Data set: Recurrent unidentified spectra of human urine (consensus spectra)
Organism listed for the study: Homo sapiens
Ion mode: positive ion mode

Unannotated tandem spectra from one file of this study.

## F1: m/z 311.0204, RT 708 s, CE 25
ProductMz:
144.9810 162.9915 177.0551 178.2285 180.0271 198.0378 207.9935 225.0061 226.0043 231.0633 249.0203 251.0231 251.9836 265.1594 267.1750 268.9968 269.0336 269.9940 270.0654 283.1699 287.0447 288.0761 293.0719 295.9980 296.0214 311.0194
Intensity:
0.042 0.055 0.188 0.036 0.065 0.086 0.047 0.055 0.081 1.000 0.040 0.060 0.034 0.114 0.033 0.036 0.296 0.061 0.047 0.140 0.110 0.048 0.044 0.098 0.065 0.031

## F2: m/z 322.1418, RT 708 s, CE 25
ProductMz:
85.1012 98.9846 138.9293 220.0283 235.0051 236.9966 238.0149 238.0393 244.9779 257.8429 263.0009 277.0966 278.1007 281.0115 299.9862 304.1666 311.9279 317.9966 322.1423
Intensity:
0.012 0.011 0.007 0.012 0.012 0.074 0.014 0.046 0.012 0.020 0.030 0.029 0.025 0.039 0.023 0.024 0.013 0.015 1.000

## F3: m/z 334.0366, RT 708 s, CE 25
ProductMz:
177.0546 207.9935 223.9881 226.0040 226.9750 233.0132 233.9731 233.9965 244.0151 247.0042 249.0201 251.0234 251.9832 254.0488 254.9715 269.0338 269.8706 269.9938 270.8705 277.9865 283.0484 287.0442 293.0103 293.0446 295.9970 311.0213 311.0560 329.0662
Intensity:
0.080 0.276 0.051 0.688 0.085 0.049 0.129 0.045 0.130 0.049 0.452 0.217 0.651 0.352 0.044 0.962 0.057 0.759 0.042 0.928 0.044 0.413 0.238 0.137 1.000 0.301 0.396 0.088

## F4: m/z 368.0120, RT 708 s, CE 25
ProductMz:
177.0550 194.0581 247.0283 265.0389 283.0495 326.9856 344.9959 363.0065
Intensity:
0.037 0.044 0.156 0.935 0.604 0.152 1.000 0.411

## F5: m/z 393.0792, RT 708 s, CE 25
ProductMz:
114.0656 120.0803 166.0855 181.0106 181.0283 197.9971 199.0211 200.0239 205.0968 209.0552 216.0636 217.0469 217.0834 217.0960 218.0806 218.1169 227.0657 233.0924 234.0068 241.0743 249.9796 252.0177 259.0849 261.0866 267.9899 275.0697 370.0233 393.0797
Intensity:
0.093 0.083 0.048 0.288 0.046 0.042 1.000 0.055 0.051 0.076 0.047 0.709 0.093 0.086 0.263 0.166 0.101 0.048 0.045 0.111 0.063 0.155 0.130 0.083 0.073 0.055 0.041 0.049

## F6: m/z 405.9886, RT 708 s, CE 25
ProductMz:
199.8489 211.0902 222.0093 223.0580 229.1011 230.0428 230.0809 230.1044 230.1181 265.9998 283.0259 284.0099 285.0078 301.0362 302.0212 308.0226 326.0317 344.0431 363.9683 383.3462
Intensity:
0.033 0.069 0.070 0.037 0.094 0.035 0.152 0.068 0.130 0.147 0.608 0.555 0.040 0.191 0.195 0.046 1.000 0.265 0.038 0.037

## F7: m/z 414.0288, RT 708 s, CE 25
ProductMz:
177.0546 196.9545 214.9650 251.0235 269.0338 277.0135 287.0443 293.0451 295.0240 311.0557 329.0661
Intensity:
0.034 0.104 0.109 0.040 0.129 0.036 0.048 0.331 0.038 1.000 0.181

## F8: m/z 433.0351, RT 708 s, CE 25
ProductMz:
71.0856 85.1014 98.9842 149.0235 177.0552 182.0968 196.9543 214.9649 226.1227 257.0319 269.0339 271.1808 277.0138 293.0456 311.0558 329.0667 330.0261 373.0027 391.0120 415.0008
Intensity:
0.041 0.042 0.050 0.049 0.059 0.083 0.100 0.037 0.038 0.040 0.048 0.045 0.036 0.327 1.000 0.242 0.046 0.043 0.085 0.030

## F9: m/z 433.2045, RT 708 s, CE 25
ProductMz:
78.9985 138.0635 147.1121 148.8616 185.2365 209.1490 219.1346 239.0364 257.0113 257.0471 275.0571 287.3323 289.8676 312.1370 433.2044
Intensity:
0.013 0.013 0.012 0.007 0.014 0.014 0.017 0.022 0.013 0.024 0.023 0.013 0.014 0.033 1.000

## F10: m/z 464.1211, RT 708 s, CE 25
ProductMz:
177.9674 228.0561 246.0680 251.9685 270.0661 282.0669 288.0762 288.1238 298.0618 300.0773 316.0723 328.0725 386.0785 404.0888 405.0881 464.1193
Intensity:
0.033 0.071 0.036 0.045 0.117 0.036 0.178 0.037 0.033 0.117 0.070 0.051 0.053 1.000 0.048 0.032

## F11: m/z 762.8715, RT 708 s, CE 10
ProductMz:
68.0219 70.0653 87.0563 95.0538 119.9429 197.1960 203.1022 212.2036 254.1502 261.7480 300.1559 301.1584 367.1980 379.1519 424.2202 425.2227 439.1300 470.2269 515.7200 521.2721 544.9649 567.2780 753.8623 762.8710
Intensity:
0.038 0.060 0.047 0.059 0.042 0.057 0.080 0.060 0.093 0.054 0.878 0.056 0.157 0.041 0.892 0.087 0.067 0.113 0.054 0.181 0.047 0.208 0.063 1.000

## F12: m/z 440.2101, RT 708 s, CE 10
ProductMz:
122.0263 255.1738 265.1053 283.1688 301.1794 351.1620 422.2392 440.2100
Intensity:
0.095 0.009 0.007 0.005 0.031 0.007 0.005 1.000

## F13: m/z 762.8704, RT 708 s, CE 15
ProductMz:
70.0651 82.0769 168.1729 203.1027 206.1489 215.2426 254.1497 268.1295 268.7217 282.2201 300.1555 328.0034 337.8539 367.1986 378.9324 424.2189 425.2200 470.2259 521.2725 549.4442 567.2776 582.3552 613.6562 623.2072 644.0666 680.6367 762.8701
Intensity:
0.158 0.043 0.041 0.074 0.042 0.045 0.126 0.046 0.041 0.043 1.000 0.040 0.044 0.048 0.045 0.776 0.053 0.190 0.271 0.038 0.146 0.041 0.048 0.039 0.046 0.048 0.094

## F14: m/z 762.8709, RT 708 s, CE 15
ProductMz:
58.9080 70.0652 152.9464 199.0695 200.7697 203.1030 254.1509 258.0553 268.1300 300.1558 301.1589 316.1510 343.1169 357.1790 367.1983 384.1337 417.1077 424.2197 425.2232 468.8779 469.7601 470.2253 521.2732 567.2792 627.4000 753.4319 754.6713 762.8713
Intensity:
0.044 0.134 0.043 0.041 0.041 0.102 0.077 0.040 0.071 1.000 0.044 0.070 0.049 0.062 0.128 0.040 0.066 0.842 0.074 0.043 0.038 0.198 0.272 0.123 0.041 0.038 0.042 0.117

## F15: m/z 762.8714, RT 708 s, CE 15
ProductMz:
70.0652 75.9622 80.8890 149.1241 178.2285 203.1029 222.8805 254.1504 290.1383 300.1555 301.1590 367.1982 369.1514 398.7859 417.1078 424.2194 425.2221 452.3722 470.2248 521.2728 522.2754 567.2772 572.9885 611.4346 657.5999 734.3279 743.1906 762.8729
Intensity:
0.159 0.034 0.058 0.062 0.238 0.138 0.066 0.097 0.065 1.000 0.073 0.103 0.063 0.065 0.227 0.701 0.140 0.050 0.121 0.194 0.080 0.165 0.056 0.052 0.059 0.062 0.061 0.057

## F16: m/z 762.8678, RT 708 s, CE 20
ProductMz:
70.0653 193.1216 203.1030 254.1501 268.1294 282.1447 300.1556 301.1585 312.7117 325.1491 357.1770 367.1963 396.2245 424.2186 425.2213 470.2256 492.3761 493.2750 512.3946 521.2736 562.5569 567.2778 576.6212 625.1633 633.3079 691.3408 715.7169 716.4558
Intensity:
0.303 0.038 0.118 0.068 0.165 0.044 1.000 0.139 0.035 0.044 0.060 0.067 0.051 0.497 0.044 0.152 0.038 0.046 0.041 0.200 0.037 0.130 0.035 0.036 0.037 0.040 0.036 0.043

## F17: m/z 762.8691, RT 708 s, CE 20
ProductMz:
60.0669 70.0653 82.9299 95.0592 136.0487 203.1026 268.1291 282.1443 300.1556 301.1588 316.1482 350.2341 357.1758 367.1967 416.0918 424.2193 425.2216 470.2242 521.2726 567.2772 573.4491 577.7639 637.7142
Intensity:
0.040 0.292 0.035 0.042 0.042 0.108 0.118 0.042 1.000 0.113 0.039 0.042 0.045 0.078 0.041 0.597 0.067 0.131 0.078 0.126 0.043 0.043 0.042

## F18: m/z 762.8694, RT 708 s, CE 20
ProductMz:
50.0314 70.0653 96.9028 151.8549 162.1190 167.9386 203.1024 254.1487 268.1294 286.3530 291.1501 300.1555 301.1583 315.9940 325.1501 367.1973 396.2239 424.2199 470.2249 521.2719 527.8084 567.2762 590.1821 624.3909 672.8591
Intensity:
0.032 0.265 0.053 0.054 0.043 0.053 0.107 0.045 0.144 0.044 0.046 1.000 0.083 0.047 0.055 0.086 0.064 0.450 0.180 0.189 0.049 0.093 0.058 0.053 0.043

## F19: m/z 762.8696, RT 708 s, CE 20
ProductMz:
70.0653 203.1025 254.1499 268.1294 300.1555 301.1588 339.1693 367.1981 391.8771 424.2192 425.2228 470.2248 521.2710 567.2780
Intensity:
0.292 0.154 0.072 0.111 1.000 0.069 0.031 0.117 0.035 0.490 0.043 0.142 0.148 0.145

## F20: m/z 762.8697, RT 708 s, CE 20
ProductMz:
70.0653 155.0818 203.1028 254.1498 268.1291 300.1557 301.1599 325.1508 357.1766 367.1979 396.2249 424.2195 425.2214 470.2257 471.2265 521.2719 522.2740 567.2764
Intensity:
0.323 0.041 0.133 0.059 0.103 1.000 0.120 0.032 0.033 0.057 0.067 0.478 0.082 0.129 0.032 0.216 0.049 0.108

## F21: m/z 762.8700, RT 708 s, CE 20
ProductMz:
58.9757 70.0654 140.0109 203.1025 268.1296 288.8489 300.1556 301.1586 309.7563 317.2528 325.1505 367.1980 396.2237 398.8256 424.2198 425.2225 467.1782 467.4650 470.2251 497.1817 521.2729 567.2771
Intensity:
0.030 0.271 0.060 0.165 0.129 0.046 1.000 0.070 0.051 0.047 0.067 0.111 0.075 0.047 0.448 0.093 0.052 0.055 0.133 0.048 0.170 0.079

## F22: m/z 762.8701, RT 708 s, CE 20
ProductMz:
70.0654 162.1550 191.0504 203.1027 240.0424 254.1502 268.1294 300.1557 301.1591 325.1503 334.2596 367.1982 372.7166 396.2244 424.2194 425.2214 430.9820 454.6711 470.2248 472.8749 493.4656 505.3646 521.2727 522.2745 566.2217 567.2772 669.0641 751.7322
Intensity:
0.208 0.031 0.034 0.114 0.033 0.062 0.074 1.000 0.050 0.043 0.032 0.094 0.031 0.077 0.435 0.080 0.030 0.035 0.177 0.031 0.034 0.035 0.113 0.047 0.035 0.085 0.037 0.033

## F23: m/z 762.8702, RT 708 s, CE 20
ProductMz:
70.0654 132.8607 203.1032 215.9659 254.1508 268.1290 282.1452 300.1557 301.1587 325.1506 330.0284 357.1777 367.1985 396.2249 409.9504 424.2197 425.2243 470.2257 497.5103 521.2732 538.2713 567.2779 583.2756 613.7975 634.3187 637.9150
Intensity:
0.309 0.037 0.170 0.030 0.047 0.117 0.050 1.000 0.086 0.037 0.032 0.039 0.055 0.058 0.033 0.473 0.034 0.168 0.030 0.149 0.032 0.098 0.031 0.034 0.037 0.035

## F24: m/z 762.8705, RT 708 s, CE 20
ProductMz:
70.0654 178.2255 203.1033 254.1507 268.1299 300.1559 301.1588 304.6886 316.1501 325.1512 357.1782 367.1989 396.2242 424.2196 425.2223 470.2253 521.2710 567.2783
Intensity:
0.296 0.102 0.128 0.038 0.122 1.000 0.053 0.032 0.034 0.045 0.035 0.096 0.044 0.492 0.041 0.145 0.152 0.108

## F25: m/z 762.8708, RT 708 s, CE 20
ProductMz:
70.0654 203.1025 254.1506 268.1295 282.1444 300.1558 301.1594 325.1518 357.1766 367.1983 396.2250 417.1081 424.2197 425.2225 470.2254 521.2727 528.2635 535.2523 567.2795
Intensity:
0.241 0.109 0.059 0.109 0.038 1.000 0.062 0.047 0.046 0.061 0.046 0.069 0.475 0.058 0.160 0.162 0.044 0.034 0.124

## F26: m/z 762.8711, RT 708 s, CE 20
ProductMz:
70.0653 203.1029 254.1499 268.1299 282.1437 300.1556 301.1588 325.1515 367.1977 396.2247 424.2195 425.2227 470.2258 521.2717 522.2764 535.2503 567.2780 613.2976
Intensity:
0.303 0.106 0.073 0.149 0.039 1.000 0.060 0.046 0.086 0.069 0.494 0.053 0.172 0.129 0.030 0.033 0.122 0.040

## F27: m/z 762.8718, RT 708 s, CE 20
ProductMz:
57.9388 70.0654 119.0896 196.1067 203.1030 232.2956 254.1499 268.1295 300.1560 316.1518 417.1075 424.2195 425.2242 430.3940 454.3874 470.2246 509.1001 521.2736 532.0607 544.2240 567.2777 568.2828 587.0870 617.7263 703.9127
Intensity:
0.046 0.293 0.055 0.052 0.129 0.062 0.079 0.113 1.000 0.068 0.061 0.378 0.059 0.045 0.046 0.165 0.049 0.175 0.031 0.055 0.130 0.057 0.051 0.060 0.053

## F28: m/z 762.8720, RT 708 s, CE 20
ProductMz:
64.9421 70.0654 105.0387 197.0705 198.2462 203.1030 254.1511 268.1301 300.1561 301.1615 305.8370 313.2470 351.2284 357.1772 396.0927 396.2261 424.2192 425.2224 467.0457 470.2262 521.2736 558.4232 558.7310 567.2805 606.9818 619.9971 723.7200
Intensity:
0.059 0.297 0.033 0.058 0.059 0.090 0.067 0.112 1.000 0.058 0.055 0.074 0.060 0.064 0.079 0.067 0.475 0.064 0.058 0.211 0.150 0.059 0.053 0.158 0.060 0.052 0.056

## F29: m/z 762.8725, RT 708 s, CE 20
ProductMz:
65.9263 70.0654 78.9640 178.2277 185.8550 203.1032 268.1295 282.1448 300.1560 301.1599 325.1515 357.1773 367.1982 388.8029 396.2232 424.2197 425.2244 443.0026 470.2262 471.2303 472.2267 521.2726 522.2755 567.2792 568.2825 634.3201 655.1284 754.8922
Intensity:
0.040 0.247 0.043 0.103 0.040 0.094 0.094 0.049 1.000 0.111 0.046 0.043 0.061 0.041 0.061 0.432 0.068 0.042 0.106 0.054 0.039 0.141 0.053 0.089 0.051 0.040 0.040 0.046

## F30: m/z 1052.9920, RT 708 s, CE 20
ProductMz:
73.0902 166.1669 178.2088 210.9658 247.8978 251.7856 274.1958 285.1151 286.1399 303.0993 357.6830 373.7321 373.8175 423.8216 508.4340 511.0975 581.9668 682.3654 914.1337 984.8376
Intensity:
0.063 0.065 0.141 0.033 0.059 0.034 0.053 0.059 1.000 0.058 0.058 0.061 0.058 0.071 0.056 0.055 0.061 0.070 0.059 0.061

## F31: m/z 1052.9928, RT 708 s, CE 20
ProductMz:
50.0530 51.9731 83.8653 84.8660 116.0703 126.9007 167.9759 178.2263 182.8837 245.8013 254.8292 286.1397 287.1434 352.1762 440.3824 471.1492 493.1799 550.6030 678.6364 726.3755 783.1240 861.5112 969.1816 998.2403
Intensity:
0.031 0.056 0.031 0.032 0.072 0.055 0.071 0.097 0.053 0.053 0.046 1.000 0.076 0.051 0.051 0.056 0.056 0.054 0.060 0.059 0.059 0.056 0.051 0.053

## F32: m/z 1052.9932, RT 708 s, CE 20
ProductMz:
53.0023 69.9911 116.0705 148.9845 171.0763 173.0914 178.2247 181.9469 183.9551 232.0631 232.2002 280.6978 286.1396 287.1427 307.7161 335.3125 342.7641 459.3900 464.7267 476.9189 529.2758 561.3056 919.6677 951.2134
Intensity:
0.035 0.041 0.060 0.036 0.046 0.046 0.129 0.036 0.043 0.040 0.043 0.041 1.000 0.088 0.039 0.034 0.039 0.038 0.039 0.055 0.045 0.039 0.043 0.035

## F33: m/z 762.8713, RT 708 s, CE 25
ProductMz:
66.0218 70.0654 73.0647 84.9040 96.1171 130.0564 171.9773 203.1028 255.7685 268.1295 300.1560 301.1585 343.3729 367.1968 396.2279 417.1060 424.2183 470.2258 471.2294 521.2719 567.2778 613.0123 626.9420 635.6268
Intensity:
0.039 0.465 0.045 0.058 0.046 0.048 0.052 0.245 0.047 0.188 1.000 0.061 0.051 0.054 0.053 0.062 0.272 0.124 0.053 0.107 0.100 0.054 0.050 0.053

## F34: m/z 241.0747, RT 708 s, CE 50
ProductMz:
56.9647 97.9675 115.0066 115.9780 127.0066 145.0172 153.0222 163.0278 171.0328 176.0019 189.0434 194.0125
Intensity:
1.000 0.033 0.047 0.037 0.051 0.148 0.030 0.072 0.164 0.032 0.152 0.041

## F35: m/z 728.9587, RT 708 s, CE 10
ProductMz:
167.0340 178.2275 197.0441 204.0866 215.0546 256.0816 274.0919 275.0948 292.1028 293.1056 344.1449 480.8735 526.5423 534.8943 631.9286 632.2622 632.5924 728.9548
Intensity:
0.038 0.077 0.043 0.053 0.031 0.059 1.000 0.089 0.384 0.055 0.036 0.048 0.030 0.074 0.044 0.046 0.036 0.034

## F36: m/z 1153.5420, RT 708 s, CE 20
ProductMz:
184.9705 188.1036 214.9442 216.0982 259.9498 273.1202 286.1768 292.9834 316.1630 326.1469 344.1572 345.1597 353.2194 364.2494 368.4057 381.2139 399.1279 416.9712 456.2465 457.2496 502.1052 577.5966 708.8285 849.5242 910.6299 1068.1703
Intensity:
0.036 0.091 0.032 0.339 0.045 0.229 0.266 0.035 0.049 0.097 0.293 0.045 0.091 0.039 0.042 0.134 0.050 0.039 1.000 0.127 0.036 0.037 0.035 0.046 0.039 0.034

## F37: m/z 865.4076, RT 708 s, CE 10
ProductMz:
111.1224 124.1321 178.2252 198.2189 216.0980 233.8996 236.2722 286.1771 306.8009 344.1572 346.7283 356.1978 381.2141 398.2152 410.9967 412.2369 456.2460 457.2484 584.3724 625.7682 695.2827 774.8805 795.0934 816.3575 846.9080 861.4075 861.6496 865.4047
Intensity:
0.039 0.040 0.139 0.038 0.142 0.035 0.036 0.079 0.037 0.293 0.038 0.036 0.079 0.040 0.038 0.036 1.000 0.215 0.037 0.041 0.038 0.036 0.036 0.040 0.036 0.049 0.037 0.095

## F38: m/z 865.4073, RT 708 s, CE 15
ProductMz:
171.0766 178.2293 188.1029 216.0987 273.1192 286.1762 326.1470 339.1663 344.1569 345.1599 353.2191 381.2141 382.2176 456.2461 457.2490 474.0995
Intensity:
0.037 0.040 0.068 0.167 0.078 0.147 0.043 0.035 0.393 0.064 0.065 0.102 0.037 1.000 0.254 0.030

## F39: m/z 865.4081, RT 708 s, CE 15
ProductMz:
70.0654 171.0768 172.0998 173.2182 188.1035 197.9605 208.8492 216.0983 273.1201 286.1767 326.1464 339.1692 344.1571 345.1587 353.2188 361.7260 381.2145 397.0990 399.1293 456.2463 457.2491 479.4969 488.4238 495.1694 513.7124 553.0253 652.7039 656.9347
Intensity:
0.044 0.039 0.038 0.033 0.086 0.033 0.034 0.269 0.099 0.150 0.043 0.039 0.412 0.050 0.063 0.033 0.125 0.035 0.037 1.000 0.257 0.036 0.038 0.039 0.043 0.036 0.037 0.038

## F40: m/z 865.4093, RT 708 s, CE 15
ProductMz:
188.1033 216.0983 217.1022 273.1198 286.1769 316.1619 326.1467 344.1572 345.1598 353.2192 381.2155 382.2175 456.2461 457.2494
Intensity:
0.069 0.237 0.034 0.116 0.153 0.033 0.044 0.407 0.042 0.067 0.125 0.036 1.000 0.233

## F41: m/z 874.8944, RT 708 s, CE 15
ProductMz:
78.0429 97.1154 102.9187 142.1006 154.8960 188.1030 202.9440 216.0981 243.9609 273.1202 284.1880 301.3745 326.0282 326.1469 344.1570 345.1603 347.7955 377.4521 381.0395 390.7892 459.6742 521.8972 529.0869 542.2098 561.9384 577.3068 694.9169 874.8962
Intensity:
0.038 0.068 0.065 0.062 0.057 0.278 0.038 0.734 0.066 0.289 0.066 0.061 0.038 0.146 1.000 0.116 0.064 0.075 0.058 0.069 0.078 0.067 0.080 0.061 0.068 0.065 0.070 0.173

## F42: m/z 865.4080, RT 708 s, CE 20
ProductMz:
56.0064 57.9147 171.0765 178.2228 188.1034 216.0982 267.2601 268.1302 273.1197 282.0014 286.1768 326.1463 339.1672 344.1569 353.2199 381.2124 396.1887 431.1885 456.2459 457.2494 520.8893 556.1931 588.0489 602.5922 628.4478 631.2109 680.6029 711.3823
Intensity:
0.058 0.055 0.101 0.139 0.126 0.426 0.065 0.075 0.316 0.051 0.306 0.067 0.081 0.572 0.140 0.131 0.081 0.063 1.000 0.208 0.051 0.052 0.054 0.060 0.057 0.060 0.058 0.061

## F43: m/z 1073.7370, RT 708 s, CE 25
ProductMz:
80.0204 80.9235 86.0600 123.9480 124.0152 189.0871 200.2070 209.0367 236.8694 260.9877 274.0924 285.2133 308.2769 326.2161 484.8474 492.6783 506.8670 514.2399 527.2059 563.8616 566.3748 600.1522 684.9475 707.9241 821.9801 875.0973 1009.1075 1039.2437
Intensity:
0.052 0.035 0.127 0.054 0.058 1.000 0.043 0.048 0.051 0.054 0.090 0.050 0.039 0.055 0.053 0.050 0.051 0.061 0.046 0.045 0.053 0.049 0.046 0.051 0.052 0.055 0.052 0.049

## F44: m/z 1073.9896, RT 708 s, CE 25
ProductMz:
86.0602 189.0870 190.0903 204.0866 258.1088 274.0921 529.2417
Intensity:
0.120 1.000 0.079 0.054 0.031 0.099 0.042

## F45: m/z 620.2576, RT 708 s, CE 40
ProductMz:
148.1124 176.0711 178.2145 255.1134 339.1717 384.1925
Intensity:
0.114 0.304 0.080 0.051 0.152 1.000

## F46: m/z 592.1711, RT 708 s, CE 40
ProductMz:
70.0652 130.0651 171.0329 187.1080 189.0437 241.0749 259.0854 274.0390 277.0959
Intensity:
0.035 0.038 0.091 0.031 0.079 0.674 1.000 0.054 0.044

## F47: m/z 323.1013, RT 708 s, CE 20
ProductMz:
251.0802 277.0961 277.1540 295.1069 323.1058
Intensity:
0.065 1.000 0.032 0.032 0.058

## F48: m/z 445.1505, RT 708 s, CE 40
ProductMz:
91.0576 98.9754 116.9861 128.9863 144.9809 152.9863 162.9916 170.9967 171.0748 177.9671 190.9865 209.0852 227.0957 228.0559 245.1057 251.0956 255.0914 269.1065 270.0666 281.1071 287.1168 288.0768 297.1016 299.1170 315.1121 325.0966 343.1064 439.8446
Intensity:
0.095 0.106 0.106 0.096 0.151 0.282 0.162 0.287 0.070 0.080 0.078 0.382 0.577 0.110 0.276 0.189 0.130 0.499 0.083 0.180 0.287 0.076 1.000 0.081 0.303 0.165 0.072 0.076

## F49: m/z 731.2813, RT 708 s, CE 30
ProductMz:
152.9859 170.9968 227.0961 245.1061 255.0909 269.1062 281.1067 287.1170 297.1014 299.1175 315.1122 323.1172 325.0965 339.1121 343.1067 357.1231 367.1067 385.1176 403.1283 421.1386 459.1181 471.1176
Intensity:
0.042 0.053 0.078 0.102 0.033 0.082 0.108 0.039 0.216 0.045 0.085 0.084 0.298 0.122 0.274 0.078 0.061 0.632 1.000 0.085 0.093 0.088

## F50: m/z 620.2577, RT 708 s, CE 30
ProductMz:
148.1121 176.0706 209.1287 352.1024 384.1924 444.1716 560.2254
Intensity:
0.056 0.074 0.056 0.057 1.000 0.034 0.135

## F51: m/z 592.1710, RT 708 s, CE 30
ProductMz:
70.0650 133.1450 147.0734 168.9218 212.1031 241.0748 259.0854 282.1003 284.1604 301.0959 365.0926 409.6863 412.1415 416.1371 458.1483 525.2151 543.6945
Intensity:
0.049 0.033 0.034 0.035 0.045 0.480 1.000 0.046 0.055 0.037 0.035 0.034 0.046 0.039 0.060 0.034 0.032
